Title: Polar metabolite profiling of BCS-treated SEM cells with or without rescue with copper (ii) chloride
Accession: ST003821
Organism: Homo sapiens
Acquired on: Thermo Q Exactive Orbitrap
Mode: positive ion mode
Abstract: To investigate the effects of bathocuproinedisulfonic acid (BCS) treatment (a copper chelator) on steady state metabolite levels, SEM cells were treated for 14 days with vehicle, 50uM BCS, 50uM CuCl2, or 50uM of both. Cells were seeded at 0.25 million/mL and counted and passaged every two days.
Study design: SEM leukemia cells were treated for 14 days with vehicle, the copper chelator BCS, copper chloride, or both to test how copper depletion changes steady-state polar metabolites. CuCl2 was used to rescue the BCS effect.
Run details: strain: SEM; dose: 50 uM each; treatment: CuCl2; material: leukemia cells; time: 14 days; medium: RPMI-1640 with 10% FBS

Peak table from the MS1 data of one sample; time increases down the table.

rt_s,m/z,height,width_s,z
362,173.128,1.2e5,15,-
362,188.092,1.0e5,43,-
362,198.048,1.0e5,26,-
362,167.107,9.5e4,75,-
362,293.041,9.2e4,41,-
362,363.026,9.2e4,22,-
362,299.073,9.1e4,38,-
362,175.148,7.7e4,38,-
364,319.019,4.7e5,37,1
364,263.076,2.4e5,23,-
364,788.610,2.3e5,32,1
364,203.175,2.3e5,145,-
364,219.057,2.0e5,44,-
364,247.088,1.7e5,62,-
364,154.097,1.5e5,35,-
364,254.084,1.4e5,41,-
364,732.999,1.2e5,34,-
364,312.126,1.0e5,63,-
364,786.593,9.5e4,23,-
364,245.194,9.1e4,59,-
364,116.107,8.6e4,19,-
364,484.253,8.5e4,32,-
364,212.087,7.6e4,16,-
364,233.174,7.2e4,65,-
364,137.112,7.0e4,12,-
365,346.148,8.0e5,20,1
365,353.166,5.8e5,20,-
365,162.076,4.6e5,29,-
365,486.026,3.9e5,21,1
365,91.107,2.0e5,19,-
365,229.199,1.5e5,69,-
365,133.099,1.5e5,15,-
365,131.081,1.5e5,28,-
365,304.102,1.3e5,25,-
365,74.087,1.1e5,18,-
365,203.062,1.0e5,50,-
365,168.090,1.0e5,18,-
365,169.086,9.0e4,71,-
365,212.085,8.8e4,29,-
365,282.115,8.5e4,44,-
365,365.205,8.3e4,53,-
365,350.156,7.6e4,35,-
365,178.986,6.8e4,10,-
367,374.143,2.4e5,16,-
367,381.160,1.8e5,15,-
367,138.122,1.7e5,18,-
367,90.547,1.6e5,38,-
367,522.251,1.0e5,15,-
367,445.176,1.0e5,56,-
367,172.097,9.7e4,65,-
367,183.102,9.2e4,59,-
367,249.185,8.5e4,70,-
367,301.088,8.3e4,69,-
367,257.149,6.6e4,7,-
367,168.069,6.4e4,34,-
367,219.174,6.3e4,20,-
368,143.081,3.1e5,35,-
368,134.118,2.9e5,23,-
368,187.180,2.6e5,52,-
368,273.108,2.5e5,46,-
368,139.114,2.5e5,12,-
368,680.473,2.3e5,54,1
368,233.113,1.8e5,19,-
368,760.576,1.5e5,34,-
368,194.085,1.5e5,38,-
368,231.134,1.4e5,15,-
368,133.072,1.3e5,16,-
368,180.146,1.2e5,18,-
368,448.232,1.2e5,57,-
368,198.185,1.1e5,66,-
368,198.149,8.7e4,63,-
368,279.093,8.7e4,90,-
368,362.156,8.6e4,57,-
368,419.112,8.6e4,24,-
368,274.274,7.7e4,23,-
368,262.092,7.6e4,26,-
368,211.097,7.4e4,35,-
369,212.164,1.2e5,50,-
369,101.071,1.1e5,35,-
369,160.060,8.8e4,37,-
369,136.062,7.7e4,77,-
369,185.117,6.9e4,41,-
369,230.113,6.7e4,9,-
369,139.075,6.4e4,39,-
371,436.930,2.6e5,54,-
371,270.115,1.2e5,46,-
371,123.080,1.1e5,74,-
371,396.197,1.1e5,57,-
371,267.084,1.0e5,66,-
371,253.154,9.4e4,59,-
371,137.096,6.7e4,40,-
372,516.037,3.8e5,25,1
372,72.044,2.9e5,29,-
372,138.076,1.5e5,31,-
372,212.091,1.5e5,38,-
372,400.242,1.1e5,65,-
372,293.195,6.0e4,55,-
374,817.929,2.9e5,38,1
374,434.333,1.0e5,85,-
374,276.195,9.2e4,71,-
374,208.170,8.6e4,53,-
374,123.040,7.7e4,59,-
374,134.081,7.2e4,22,-
375,243.050,7.2e5,63,-
375,830.903,1.5e5,38,-
375,383.216,1.5e5,65,-
375,193.159,1.1e5,59,-
375,177.055,7.1e4,56,-
375,277.102,7.0e4,19,-
375,187.108,6.9e4,21,-
375,217.059,6.1e4,13,-
375,151.039,6.0e4,9,-
377,193.134,1.2e5,65,-
377,113.023,7.7e4,35,-
377,336.325,7.3e4,48,-
377,332.097,6.4e4,28,-
377,295.210,6.0e4,24,-
378,240.142,9.6e4,59,-
380,185.165,1.4e5,28,-
380,260.112,1.3e5,28,-
380,192.138,9.8e4,35,-
380,595.955,6.8e4,34,-
381,183.076,2.2e5,24,-
381,124.087,2.1e5,97,-
381,496.938,1.6e5,52,-
381,334.112,1.4e5,24,-
381,450.932,1.0e5,61,-
381,186.149,6.6e4,13,-
383,836.906,4.8e5,34,1
383,130.159,3.1e5,25,-
383,147.076,1.5e5,29,-
383,156.138,6.4e4,12,-
383,252.997,6.1e4,44,-
384,421.320,7.1e4,18,-
384,179.064,6.6e4,12,-
386,83.060,2.9e5,118,-
386,370.118,1.9e5,18,-
386,138.055,1.6e5,16,-
387,438.219,1.7e5,132,-
387,506.256,1.4e5,137,-
387,413.020,1.0e5,136,-
387,398.113,9.8e4,19,-
387,280.162,7.4e4,72,-
387,257.149,6.9e4,25,-
389,104.053,5.6e5,22,-
389,159.091,1.6e5,21,-
389,107.065,1.5e5,24,-
389,393.290,1.4e5,190,-
389,838.904,1.1e5,38,-
389,157.078,1.1e5,21,-
389,364.105,8.5e4,12,-
389,145.985,7.5e4,49,-
389,151.058,7.0e4,12,-
389,477.367,6.8e4,49,-
389,157.064,6.5e4,15,-
389,102.091,6.2e4,40,-
390,137.045,5.0e5,21,-
390,146.060,2.7e5,21,-
390,155.075,2.5e5,21,-
390,157.071,2.5e5,19,-
390,186.076,2.0e5,48,-
390,118.065,1.8e5,24,-
390,440.942,1.6e5,47,-
390,313.175,1.1e5,60,-
390,154.086,1.1e5,80,-
390,125.023,9.8e4,24,-
390,168.123,8.8e4,72,-
390,370.166,8.2e4,65,-
390,381.170,7.5e4,40,-
390,111.059,7.4e4,16,-
390,226.159,7.1e4,12,-
390,150.052,6.4e4,12,-
392,156.067,2.8e5,18,-
392,466.906,6.9e4,33,-
392,601.068,6.3e4,12,-
393,189.087,6.1e5,19,-
393,123.055,2.8e5,19,-
393,170.117,2.1e5,19,-
393,132.081,1.4e5,19,-
393,447.346,1.3e5,146,-
393,275.124,8.9e4,28,-
393,170.060,8.7e4,12,-
393,462.361,8.0e4,81,-
393,211.096,7.5e4,39,-
393,108.060,7.3e4,15,-
395,630.045,5.5e5,52,1
395,852.881,1.5e5,35,1
395,144.081,1.4e5,21,-
395,219.174,7.4e4,21,-
396,368.162,7.3e4,33,-
396,250.988,6.4e4,59,-
396,222.112,6.2e4,13,-
396,103.955,6.1e4,28,-
397,518.256,2.1e5,126,-
397,286.248,1.2e5,84,-
397,435.218,1.1e5,114,-
397,441.269,1.0e5,61,-
397,646.019,7.7e4,31,-
399,217.082,7.7e5,16,1
399,185.128,3.5e5,81,-
399,182.027,3.0e5,59,-
399,461.358,2.7e5,114,-
399,445.381,1.4e5,117,-
399,199.071,1.3e5,19,-
399,513.085,9.3e4,52,-
399,216.196,8.0e4,47,-
399,261.108,6.9e4,16,-
399,194.997,6.1e4,34,-
400,118.123,1.5e5,16,-
400,308.117,9.7e4,12,-
402,115.123,6.9e4,46,-
402,218.066,6.9e4,30,-
402,126.091,6.6e4,27,-
403,178.123,2.7e5,16,-
403,782.955,2.1e5,30,-
403,404.980,1.6e5,40,-
403,193.002,1.5e5,81,-
403,207.017,1.3e5,66,-
403,139.988,8.4e4,69,-
403,185.117,6.4e4,21,-
405,444.378,4.6e5,135,-
405,111.055,2.0e5,31,-
405,178.986,9.2e4,46,-
405,438.059,8.7e4,66,-
405,282.119,7.9e4,10,-
405,188.165,6.2e4,12,-
406,90.091,4.3e5,13,-
406,372.991,1.7e5,37,-
406,215.139,1.2e5,97,-
406,313.102,1.1e5,22,-
406,124.024,6.0e4,18,-
408,359.012,1.5e5,36,-
408,150.076,1.0e5,27,-
408,391.002,8.6e4,40,-
408,247.128,8.4e4,9,-
408,189.123,7.5e4,77,-
409,173.165,3.7e5,13,-
409,134.081,3.2e5,22,-
409,375.006,1.2e5,42,-
409,783.957,7.2e4,24,-
411,402.964,7.7e4,30,-
412,113.107,3.3e5,16,-
412,148.097,2.7e5,22,-
412,161.092,1.4e5,46,-
412,214.984,6.4e4,25,-
414,212.102,3.4e5,16,-
414,120.069,1.5e5,12,-
417,345.086,4.5e5,13,1
417,302.243,1.2e5,61,-
417,362.107,1.1e5,22,-
417,302.016,1.0e5,13,-
417,386.988,9.6e4,25,-
417,120.061,9.3e4,16,-
417,820.913,9.1e4,30,-
417,124.024,8.5e4,13,-
417,141.139,7.0e4,12,-
417,788.939,6.9e4,16,-
418,203.139,7.3e5,18,1
418,130.086,2.4e5,19,-
418,206.077,8.8e4,28,-
418,194.092,6.8e4,12,-
420,804.938,2.3e5,33,1
420,103.039,2.1e5,24,-
420,154.134,7.9e4,40,-
420,469.028,7.3e4,18,-
420,144.102,6.9e4,74,-
420,146.062,6.7e4,9,-
420,420.034,6.2e4,21,-
421,129.066,5.6e5,13,-
421,408.970,2.7e5,19,-
421,181.028,2.3e5,24,-
421,224.039,1.7e5,16,-
421,457.303,8.9e4,65,-
421,247.109,8.1e4,10,-
421,723.508,6.4e4,25,-
423,166.097,2.1e5,18,-
423,183.061,1.7e5,25,-
423,772.964,1.7e5,16,-
423,167.048,1.3e5,27,-
423,116.107,9.4e4,18,-
423,162.009,8.5e4,19,-
423,424.944,7.8e4,19,-
424,230.113,2.6e5,18,-
424,142.035,2.0e5,21,-
424,140.002,1.3e5,21,-
424,199.001,1.0e5,22,-
424,196.004,7.1e4,16,-
424,151.112,6.6e4,93,-
424,181.122,6.1e4,36,-
426,413.140,1.7e5,9,-
426,124.024,1.5e5,10,-
426,806.936,9.3e4,41,-
427,404.959,5.1e5,7,-
427,216.086,5.1e5,10,-
427,199.060,5.0e5,9,-
427,84.044,3.4e5,24,-
427,289.102,3.4e5,9,-
427,227.066,2.8e5,9,-
427,754.977,2.6e5,6,-
427,784.953,2.1e5,7,-
427,227.103,1.5e5,15,-
427,285.059,1.5e5,12,-
427,458.123,1.5e5,9,-
427,776.960,1.3e5,6,-
427,112.076,1.2e5,38,-
427,198.087,1.2e5,12,-
427,315.118,1.0e5,6,-
427,213.059,9.7e4,10,-
429,189.087,7.8e5,10,-
429,229.082,7.1e5,10,-
429,167.081,6.4e5,9,-
429,229.118,5.0e5,9,-
429,190.107,4.7e5,13,-
429,255.097,4.6e5,9,-
429,273.072,4.2e5,9,-
429,244.081,4.1e5,12,-
429,213.087,4.0e5,10,-
429,217.071,3.9e5,10,-
429,199.071,3.8e5,9,-
429,287.087,3.8e5,10,-
429,205.082,3.5e5,7,-
429,394.021,3.5e5,9,-
429,252.108,2.7e5,9,-
429,226.071,2.6e5,10,-
429,513.080,2.5e5,9,-
429,222.097,2.4e5,25,-
429,140.034,2.2e5,10,-
429,231.061,2.0e5,7,-
429,225.087,1.8e5,9,-
429,195.076,1.8e5,12,-
429,271.092,1.8e5,7,-
429,297.068,1.8e5,9,-
429,433.137,1.7e5,9,-
429,258.108,1.7e5,6,-
429,411.048,1.6e5,7,-
429,192.050,1.6e5,6,-
429,274.080,1.6e5,6,-
429,302.086,1.6e5,30,-
429,248.076,1.5e5,10,-
429,265.032,1.5e5,7,-
429,273.108,1.5e5,16,-
429,188.055,1.4e5,7,-
429,290.087,1.4e5,9,-
429,228.098,1.3e5,12,-
429,272.088,1.3e5,7,-
429,224.055,1.2e5,10,-
429,358.173,1.1e5,6,-
429,371.191,1.1e5,7,-
429,600.073,1.1e5,9,-
429,317.085,1.1e5,7,-
429,432.030,1.0e5,7,-
429,357.080,1.0e5,22,-
429,210.100,9.8e4,44,-
429,601.333,9.4e4,6,-
429,283.092,8.5e4,9,-
430,187.071,6.6e5,12,-
430,202.071,6.2e5,10,-
430,172.024,5.7e5,10,-
430,183.076,5.5e5,10,-
430,184.060,5.2e5,13,-
430,182.048,5.2e5,7,-
430,371.052,4.8e5,9,-
430,116.065,4.6e5,18,-
430,141.066,4.6e5,10,-
430,174.040,4.2e5,10,-
430,230.066,4.1e5,9,-
430,187.108,4.0e5,9,-
430,225.039,3.7e5,10,-
430,276.071,3.7e5,9,-
430,153.066,3.7e5,12,-
430,259.092,3.5e5,10,-
430,158.045,3.4e5,9,-
430,348.993,3.4e5,10,-
430,190.071,3.1e5,10,-
430,168.065,3.1e5,10,-
430,143.045,2.8e5,9,-
430,228.087,2.8e5,9,-
430,245.113,2.7e5,9,-
430,331.065,2.7e5,9,-
430,559.995,2.6e5,12,-
430,241.081,2.4e5,13,-
430,277.102,2.4e5,12,-
430,243.097,2.3e5,10,-
430,216.098,2.2e5,7,-
430,186.076,2.2e5,12,-
430,205.118,2.2e5,13,-
430,122.024,2.1e5,7,-
430,185.056,2.0e5,9,-
430,196.060,2.0e5,13,-
430,325.063,2.0e5,9,-
430,361.076,1.9e5,9,-
430,126.055,1.9e5,12,-
430,149.071,1.9e5,10,-
430,240.050,1.8e5,7,-
430,391.086,1.7e5,6,-
430,125.034,1.7e5,6,-
430,315.070,1.7e5,12,-
430,169.061,1.7e5,9,-
430,296.087,1.7e5,6,-
430,278.086,1.6e5,13,-
